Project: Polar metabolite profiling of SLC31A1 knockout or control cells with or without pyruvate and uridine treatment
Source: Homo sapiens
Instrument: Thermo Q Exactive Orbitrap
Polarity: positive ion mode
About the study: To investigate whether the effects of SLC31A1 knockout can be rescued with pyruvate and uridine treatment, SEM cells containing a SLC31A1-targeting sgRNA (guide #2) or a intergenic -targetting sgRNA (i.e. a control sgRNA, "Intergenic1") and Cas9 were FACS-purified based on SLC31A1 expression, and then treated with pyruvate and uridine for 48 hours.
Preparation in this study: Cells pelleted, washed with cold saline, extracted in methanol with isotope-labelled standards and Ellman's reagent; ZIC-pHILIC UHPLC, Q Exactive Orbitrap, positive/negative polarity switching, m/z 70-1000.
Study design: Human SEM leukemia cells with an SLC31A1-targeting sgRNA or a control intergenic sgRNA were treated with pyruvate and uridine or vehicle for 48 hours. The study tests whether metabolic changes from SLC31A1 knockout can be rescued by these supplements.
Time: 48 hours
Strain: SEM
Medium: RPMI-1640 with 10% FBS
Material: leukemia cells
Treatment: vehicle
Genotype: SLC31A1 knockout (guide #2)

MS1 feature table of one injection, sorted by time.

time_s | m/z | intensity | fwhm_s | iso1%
688 | 823.759 | 4.3e4 | 34 | -
688 | 143.082 | 3.8e4 | 18 | -
690 | 706.077 | 1.1e5 | 49 | -
690 | 706.364 | 9.2e4 | 25 | -
690 | 255.009 | 7.0e4 | 20 | -
690 | 207.109 | 5.0e4 | 21 | -
690 | 344.990 | 3.6e4 | 8 | -
691 | 428.082 | 3.3e5 | 20 | 14
691 | 410.072 | 1.4e5 | 43 | -
691 | 427.086 | 8.2e4 | 25 | -
691 | 706.507 | 7.0e4 | 26 | -
691 | 388.047 | 7.0e4 | 21 | -
691 | 211.019 | 6.8e4 | 23 | -
691 | 467.114 | 4.7e4 | 57 | -
691 | 147.055 | 3.6e4 | 29 | -
691 | 382.133 | 3.2e4 | 20 | -
693 | 203.150 | 3.0e5 | 20 | -
693 | 248.077 | 1.4e5 | 17 | -
693 | 359.059 | 1.4e5 | 38 | -
693 | 590.088 | 1.1e5 | 14 | -
693 | 190.119 | 6.3e4 | 58 | -
693 | 433.038 | 5.1e4 | 15 | -
693 | 616.158 | 4.6e4 | 15 | -
693 | 988.510 | 3.7e4 | 25 | -
694 | 376.086 | 1.7e5 | 20 | -
694 | 495.095 | 9.3e4 | 15 | -
694 | 445.096 | 8.8e4 | 73 | -
694 | 475.083 | 6.0e4 | 38 | -
694 | 830.671 | 6.0e4 | 18 | -
694 | 603.140 | 3.8e4 | 9 | -
694 | 987.908 | 3.8e4 | 14 | -
694 | 259.093 | 3.3e4 | 17 | -
696 | 319.076 | 3.6e5 | 20 | 10
696 | 454.096 | 3.3e5 | 12 | -
696 | 613.155 | 2.7e5 | 15 | 23
696 | 449.090 | 1.2e5 | 61 | -
696 | 220.093 | 6.0e4 | 14 | -
696 | 404.117 | 4.9e4 | 17 | -
696 | 126.128 | 3.3e4 | 18 | -
697 | 619.162 | 3.8e5 | 14 | 22
697 | 906.004 | 4.0e4 | 24 | -
699 | 409.097 | 2.6e5 | 57 | 17
699 | 343.065 | 7.1e4 | 20 | -
699 | 97.028 | 5.0e4 | 17 | -
699 | 630.147 | 4.4e4 | 18 | -
699 | 572.144 | 4.1e4 | 109 | -
700 | 263.087 | 3.1e5 | 17 | 10
700 | 411.112 | 2.8e5 | 21 | 13
700 | 249.072 | 1.6e5 | 12 | -
700 | 208.093 | 1.6e5 | 37 | -
700 | 340.123 | 1.5e5 | 14 | -
700 | 245.077 | 1.3e5 | 15 | -
700 | 183.029 | 1.1e5 | 18 | -
700 | 277.055 | 1.1e5 | 17 | -
700 | 337.076 | 7.9e4 | 95 | -
700 | 830.421 | 6.7e4 | 26 | -
700 | 332.974 | 4.7e4 | 21 | -
700 | 491.063 | 3.9e4 | 20 | -
700 | 284.197 | 3.5e4 | 38 | -
700 | 542.116 | 3.4e4 | 14 | -
700 | 142.939 | 3.4e4 | 11 | -
700 | 213.016 | 3.0e4 | 8 | -
700 | 310.992 | 2.9e4 | 8 | -
702 | 312.092 | 2.8e5 | 15 | 11
702 | 486.108 | 1.6e5 | 15 | 22
702 | 532.132 | 7.6e4 | 26 | -
702 | 302.050 | 5.1e4 | 38 | -
702 | 514.121 | 4.0e4 | 29 | -
702 | 500.125 | 3.5e4 | 100 | -
702 | 823.927 | 3.3e4 | 32 | -
702 | 333.021 | 3.2e4 | 15 | -
703 | 384.076 | 3.3e5 | 18 | 14
703 | 389.032 | 1.0e5 | 29 | -
703 | 215.081 | 4.8e4 | 11 | -
705 | 621.314 | 9.4e4 | 20 | -
705 | 97.028 | 7.5e4 | 14 | -
705 | 823.591 | 4.9e4 | 24 | -
705 | 280.066 | 4.7e4 | 14 | -
705 | 523.972 | 4.7e4 | 17 | -
705 | 503.998 | 4.1e4 | 12 | -
705 | 487.995 | 3.6e4 | 12 | -
705 | 506.958 | 3.2e4 | 8 | -
706 | 484.975 | 2.4e5 | 18 | -
706 | 502.002 | 2.0e5 | 20 | -
706 | 547.973 | 1.3e5 | 17 | 29
706 | 507.026 | 1.3e5 | 18 | -
706 | 506.942 | 8.7e4 | 17 | -
706 | 522.009 | 5.8e4 | 20 | -
706 | 370.077 | 3.9e4 | 32 | -
706 | 441.101 | 3.9e4 | 17 | -
708 | 152.056 | 3.9e5 | 21 | -
708 | 466.012 | 3.6e5 | 18 | 11
708 | 356.081 | 2.6e5 | 41 | -
708 | 887.050 | 6.3e4 | 12 | -
708 | 621.565 | 5.5e4 | 34 | -
708 | 830.337 | 5.2e4 | 11 | -
708 | 546.131 | 3.0e4 | 21 | -
708 | 128.071 | 2.9e4 | 340 | -
709 | 310.008 | 8.3e4 | 14 | -
709 | 516.120 | 7.0e4 | 85 | -
709 | 292.982 | 5.4e4 | 9 | -
709 | 621.189 | 4.9e4 | 38 | -
709 | 301.066 | 3.5e4 | 18 | -
709 | 136.039 | 3.3e4 | 67 | -
711 | 993.301 | 1.5e5 | 38 | 37
711 | 370.096 | 1.3e5 | 17 | -
711 | 176.995 | 5.2e4 | 9 | -
711 | 485.090 | 4.2e4 | 67 | -
711 | 508.028 | 3.6e4 | 11 | -
711 | 240.142 | 3.6e4 | 177 | -
712 | 710.073 | 3.8e5 | 31 | -
712 | 709.786 | 3.1e5 | 29 | -
712 | 188.176 | 2.8e5 | 58 | 10
712 | 363.066 | 2.7e5 | 12 | -
712 | 828.086 | 2.6e5 | 31 | 88
712 | 297.056 | 2.3e5 | 17 | 20
712 | 993.502 | 1.7e5 | 34 | -
712 | 262.050 | 1.4e5 | 80 | -
712 | 315.067 | 9.4e4 | 17 | -
712 | 827.751 | 8.9e4 | 26 | -
712 | 256.030 | 8.4e4 | 17 | -
712 | 215.016 | 8.1e4 | 12 | -
712 | 455.023 | 6.9e4 | 14 | -
712 | 988.310 | 5.2e4 | 9 | -
712 | 304.023 | 4.4e4 | 15 | -
712 | 636.159 | 4.1e4 | 12 | -
712 | 828.920 | 3.6e4 | 17 | -
712 | 285.155 | 3.0e4 | 9 | -
714 | 709.929 | 3.6e5 | 41 | -
714 | 710.216 | 2.9e5 | 35 | -
714 | 317.049 | 2.4e5 | 32 | 13
714 | 827.919 | 2.0e5 | 29 | 148
714 | 993.903 | 1.5e5 | 28 | -
714 | 709.643 | 1.4e5 | 29 | 36
714 | 710.502 | 1.3e5 | 29 | -
714 | 830.505 | 5.9e4 | 47 | -
714 | 375.052 | 5.8e4 | 40 | -
714 | 345.050 | 5.3e4 | 23 | -
714 | 157.170 | 4.6e4 | 109 | -
714 | 474.096 | 4.1e4 | 12 | -
714 | 335.060 | 4.1e4 | 55 | -
714 | 274.041 | 3.7e4 | 12 | -
714 | 425.092 | 3.6e4 | 66 | -
714 | 207.062 | 3.2e4 | 17 | -
714 | 421.097 | 3.1e4 | 17 | -
714 | 415.084 | 2.9e4 | 11 | -
716 | 993.702 | 1.8e5 | 34 | -
716 | 828.587 | 1.3e5 | 24 | -
716 | 490.140 | 1.0e5 | 35 | -
716 | 507.054 | 9.4e4 | 26 | -
716 | 994.103 | 7.1e4 | 34 | -
716 | 352.086 | 6.8e4 | 35 | -
716 | 427.108 | 6.4e4 | 57 | -
716 | 529.081 | 6.4e4 | 64 | -
716 | 993.100 | 5.8e4 | 34 | -
716 | 905.821 | 5.8e4 | 15 | -
716 | 243.965 | 4.5e4 | 29 | -
716 | 152.092 | 4.5e4 | 26 | -
716 | 175.181 | 3.8e4 | 44 | -
716 | 322.992 | 3.6e4 | 17 | -
716 | 830.922 | 3.6e4 | 14 | -
716 | 607.111 | 3.4e4 | 55 | -
716 | 143.082 | 3.1e4 | 99 | -
716 | 512.124 | 3.0e4 | 55 | -
716 | 225.072 | 3.0e4 | 11 | -
716 | 398.090 | 3.0e4 | 61 | -
717 | 455.102 | 1.2e5 | 66 | -
717 | 398.994 | 9.3e4 | 14 | -
717 | 585.128 | 7.4e4 | 17 | -
717 | 371.059 | 4.0e4 | 80 | -
719 | 357.042 | 1.8e5 | 24 | -
719 | 249.108 | 1.5e5 | 9 | -
719 | 231.097 | 1.5e5 | 6 | -
719 | 362.082 | 9.5e4 | 14 | -
719 | 618.146 | 5.1e4 | 55 | -
719 | 602.156 | 5.1e4 | 83 | -
719 | 266.051 | 4.4e4 | 12 | -
719 | 184.070 | 4.2e4 | 17 | -
719 | 348.069 | 4.0e4 | 32 | -
719 | 515.102 | 3.8e4 | 92 | -
719 | 646.142 | 3.6e4 | 49 | -
719 | 186.077 | 3.2e4 | 38 | -
719 | 315.033 | 3.2e4 | 14 | -
719 | 420.085 | 2.9e4 | 14 | -
720 | 710.359 | 2.0e5 | 29 | -
720 | 606.084 | 1.5e5 | 14 | -
720 | 621.439 | 7.2e4 | 32 | -
720 | 341.002 | 7.0e4 | 15 | -
720 | 830.671 | 4.8e4 | 12 | -
720 | 423.076 | 4.7e4 | 51 | -
720 | 649.096 | 4.3e4 | 18 | -
720 | 461.104 | 3.7e4 | 12 | -
720 | 475.107 | 3.6e4 | 66 | -
720 | 320.000 | 2.9e4 | 17 | -
722 | 269.029 | 6.0e4 | 23 | -
723 | 320.060 | 1.7e5 | 17 | -
723 | 337.135 | 4.7e4 | 26 | -
723 | 308.090 | 3.3e4 | 28 | -
723 | 114.055 | 3.0e4 | 28 | -
723 | 207.124 | 3.0e4 | 254 | -
723 | 546.989 | 2.9e4 | 17 | -
725 | 483.991 | 1.6e5 | 18 | -
725 | 488.124 | 1.6e5 | 83 | 20
725 | 208.045 | 7.4e4 | 29 | -
725 | 493.080 | 6.7e4 | 41 | -
725 | 536.007 | 3.9e4 | 21 | -
725 | 462.036 | 3.5e4 | 21 | -
725 | 523.129 | 3.4e4 | 26 | -
725 | 493.096 | 3.1e4 | 40 | -
725 | 404.080 | 3.0e4 | 28 | -
726 | 399.091 | 2.4e5 | 15 | -
726 | 405.043 | 2.0e5 | 15 | 14
726 | 382.077 | 1.7e5 | 17 | 13
726 | 505.959 | 7.2e4 | 15 | -
726 | 342.042 | 4.8e4 | 37 | -
726 | 404.047 | 4.6e4 | 15 | -
726 | 617.819 | 4.4e4 | 15 | -
726 | 445.977 | 3.5e4 | 191 | -
728 | 463.071 | 2.0e5 | 18 | -
728 | 468.097 | 6.4e4 | 64 | -
728 | 381.081 | 4.8e4 | 14 | -
728 | 427.025 | 4.5e4 | 15 | -
728 | 397.097 | 3.9e4 | 43 | -
728 | 514.104 | 3.4e4 | 120 | -
728 | 473.090 | 2.9e4 | 41 | -
729 | 485.053 | 1.7e5 | 18 | 24
729 | 508.129 | 4.6e4 | 21 | -
729 | 136.039 | 4.4e4 | 25 | -
729 | 383.060 | 4.1e4 | 35 | -
729 | 578.135 | 3.5e4 | 18 | -
729 | 589.100 | 2.9e4 | 62 | -
731 | 351.150 | 8.7e4 | 11 | -
731 | 539.118 | 4.7e4 | 15 | -
731 | 289.067 | 4.2e4 | 12 | -
731 | 560.123 | 3.6e4 | 20 | -
731 | 159.040 | 2.9e4 | 9 | -
732 | 407.042 | 4.2e5 | 17 | 13
732 | 344.048 | 9.3e4 | 14 | -
732 | 321.044 | 4.8e4 | 40 | -
732 | 288.082 | 4.2e4 | 9 | -
732 | 519.097 | 4.1e4 | 80 | -
732 | 549.109 | 3.4e4 | 94 | -
732 | 430.118 | 3.3e4 | 22 | -
734 | 423.016 | 6.3e4 | 15 | -
734 | 386.109 | 3.2e4 | 37 | -
735 | 489.086 | 4.1e4 | 46 | -
735 | 554.132 | 3.7e4 | 46 | -
735 | 830.755 | 3.2e4 | 17 | -
737 | 189.160 | 2.0e5 | 18 | -
737 | 601.124 | 8.3e4 | 35 | -
737 | 396.091 | 4.5e4 | 29 | -
737 | 830.672 | 4.2e4 | 9 | -
737 | 367.049 | 3.1e4 | 23 | -
739 | 433.059 | 6.0e4 | 32 | -
739 | 405.064 | 5.4e4 | 81 | -
739 | 327.031 | 4.5e4 | 22 | -
740 | 397.086 | 1.1e5 | 28 | -
740 | 630.147 | 4.3e4 | 41 | -
740 | 531.098 | 3.4e4 | 66 | -
743 | 424.101 | 2.2e5 | 14 | -
743 | 450.087 | 4.7e4 | 26 | -
743 | 510.121 | 4.4e4 | 11 | -
743 | 482.114 | 3.5e4 | 72 | -
743 | 540.101 | 3.5e4 | 51 | -
743 | 528.119 | 2.9e4 | 69 | -
745 | 453.087 | 9.8e4 | 26 | -
745 | 584.143 | 5.5e4 | 121 | -
745 | 280.113 | 4.3e4 | 15 | -
745 | 541.104 | 3.0e4 | 14 | -
745 | 491.103 | 3.0e4 | 61 | -
746 | 511.091 | 3.9e4 | 45 | -
748 | 116.071 | 3.1e5 | 25 | -
748 | 115.087 | 7.4e4 | 25 | -
748 | 429.063 | 4.3e4 | 20 | -
748 | 409.058 | 3.6e4 | 34 | -
748 | 191.139 | 3.4e4 | 55 | -
749 | 369.248 | 1.2e5 | 23 | 21
749 | 475.068 | 1.1e5 | 37 | 30
749 | 377.011 | 5.8e4 | 14 | -
749 | 384.112 | 5.6e4 | 17 | -
749 | 308.090 | 3.2e4 | 28 | -
749 | 612.136 | 3.1e4 | 34 | -
749 | 433.038 | 3.1e4 | 42 | -
751 | 339.055 | 3.5e5 | 14 | 13
751 | 446.094 | 1.6e5 | 20 | 15
751 | 385.037 | 9.2e4 | 17 | -
751 | 445.058 | 4.4e4 | 91 | -
751 | 451.049 | 3.7e4 | 23 | -
752 | 363.055 | 1.7e5 | 18 | 14
752 | 380.081 | 9.0e4 | 18 | -
752 | 345.043 | 3.9e4 | 28 | -
752 | 401.011 | 3.6e4 | 14 | -
752 | 451.070 | 3.0e4 | 60 | -
754 | 408.112 | 6.9e4 | 17 | -
754 | 456.097 | 6.0e4 | 25 | -
754 | 411.052 | 4.4e4 | 20 | -
754 | 434.127 | 3.7e4 | 15 | -
754 | 444.378 | 3.0e4 | 88 | -
755 | 406.097 | 1.3e5 | 22 | 19
755 | 377.031 | 5.9e4 | 17 | -
757 | 503.064 | 6.2e4 | 42 | -
757 | 405.026 | 3.2e4 | 17 | -
759 | 498.109 | 7.7e4 | 72 | -
759 | 551.125 | 6.7e4 | 20 | -
759 | 598.067 | 6.3e4 | 14 | -
759 | 405.008 | 5.1e4 | 14 | -
760 | 534.131 | 9.3e4 | 34 | 22
760 | 394.096 | 6.2e4 | 19 | -
760 | 396.076 | 6.2e4 | 18 | -
760 | 470.039 | 3.5e4 | 14 | -
762 | 331.029 | 1.7e5 | 17 | 16
762 | 386.995 | 1.2e5 | 14 | -
763 | 535.093 | 3.8e4 | 55 | -
765 | 393.003 | 9.2e4 | 20 | -
765 | 442.084 | 4.6e4 | 19 | -
765 | 523.998 | 3.9e4 | 26 | -
765 | 387.053 | 3.0e4 | 49 | -
766 | 100.087 | 1.8e5 | 49 | -
766 | 230.113 | 1.4e5 | 134 | -
766 | 347.071 | 1.3e5 | 15 | -
766 | 539.086 | 3.8e4 | 40 | -
768 | 368.081 | 4.3e4 | 32 | -
769 | 161.129 | 3.2e5 | 23 | 9
769 | 520.104 | 1.1e5 | 23 | -
769 | 552.120 | 3.8e4 | 76 | -
769 | 557.072 | 3.2e4 | 34 | -
769 | 830.587 | 2.9e4 | 12 | -
771 | 556.141 | 4.8e4 | 26 | -
774 | 144.102 | 1.2e5 | 25 | -
774 | 600.139 | 4.2e4 | 97 | -
774 | 525.084 | 2.9e4 | 19 | -
776 | 172.982 | 7.1e4 | 22 | -
776 | 102.074 | 5.4e4 | 56 | -
776 | 533.114 | 4.2e4 | 20 | -
776 | 348.055 | 3.4e4 | 31 | -
777 | 339.055 | 1.7e5 | 29 | -
777 | 356.081 | 1.5e5 | 20 | 14
777 | 249.108 | 1.1e5 | 8 | -
777 | 231.097 | 8.5e4 | 6 | -
777 | 455.080 | 4.7e4 | 17 | -
777 | 278.087 | 4.4e4 | 8 | -
777 | 491.064 | 3.0e4 | 80 | -
777 | 219.098 | 2.9e4 | 34 | -
777 | 213.087 | 2.9e4 | 66 | -
780 | 457.058 | 4.1e4 | 48 | -
780 | 373.036 | 3.2e4 | 34 | -
782 | 710.502 | 4.2e4 | 6 | -
782 | 391.048 | 4.1e4 | 20 | -
785 | 193.144 | 3.0e4 | 355 | -
785 | 678.124 | 2.9e4 | 12 | -
786 | 234.982 | 8.6e4 | 23 | -
789 | 338.071 | 1.6e5 | 17 | 12
789 | 343.026 | 9.9e4 | 15 | -
794 | 406.097 | 7.1e4 | 12 | -
794 | 411.052 | 3.7e4 | 15 | -
796 | 567.117 | 4.1e4 | 17 | -
796 | 988.642 | 4.0e4 | 12 | -
797 | 347.071 | 9.1e4 | 14 | 26
797 | 988.526 | 3.8e4 | 19 | -
799 | 339.102 | 4.8e4 | 12 | -
799 | 441.134 | 4.0e4 | 12 | -
799 | 988.704 | 3.7e4 | 17 | -
799 | 382.013 | 3.4e4 | 14 | -
799 | 425.139 | 3.3e4 | 11 | -
799 | 388.022 | 3.3e4 | 17 | -
799 | 422.035 | 3.1e4 | 19 | -
800 | 366.039 | 2.1e5 | 15 | 13
800 | 203.103 | 2.1e5 | 71 | -
800 | 276.071 | 2.0e5 | 12 | 11
800 | 194.045 | 2.0e5 | 12 | 10
800 | 212.055 | 1.7e5 | 12 | -
800 | 286.055 | 1.5e5 | 12 | 14
800 | 258.061 | 1.1e5 | 12 | -
800 | 380.129 | 5.1e4 | 11 | -
800 | 176.034 | 4.3e4 | 11 | -
800 | 240.050 | 3.9e4 | 12 | -
800 | 362.029 | 3.9e4 | 12 | -
800 | 166.050 | 3.8e4 | 20 | -
802 | 385.071 | 7.2e4 | 15 | 32
802 | 654.128 | 3.8e4 | 17 | -
803 | 456.097 | 7.8e4 | 22 | -
803 | 407.054 | 3.5e4 | 12 | -
805 | 481.081 | 7.7e4 | 28 | 22
805 | 438.085 | 2.9e4 | 36 | -
806 | 461.054 | 3.6e4 | 29 | -
806 | 988.879 | 3.3e4 | 15 | -
808 | 988.760 | 4.2e4 | 29 | -
810 | 988.702 | 3.6e4 | 19 | -
811 | 443.094 | 3.5e4 | 19 | -
813 | 246.181 | 1.1e5 | 25 | 12
813 | 459.074 | 6.3e4 | 68 | -
816 | 154.124 | 9.3e4 | 22 | -
816 | 148.116 | 3.0e4 | 25 | -
819 | 136.100 | 5.1e4 | 20 | -
819 | 386.995 | 4.9e4 | 17 | -
819 | 137.117 | 4.1e4 | 22 | -
819 | 90.094 | 3.9e4 | 23 | -
819 | 84.081 | 3.0e4 | 36 | -
820 | 366.065 | 3.6e5 | 19 | 13
820 | 393.003 | 4.9e4 | 20 | -
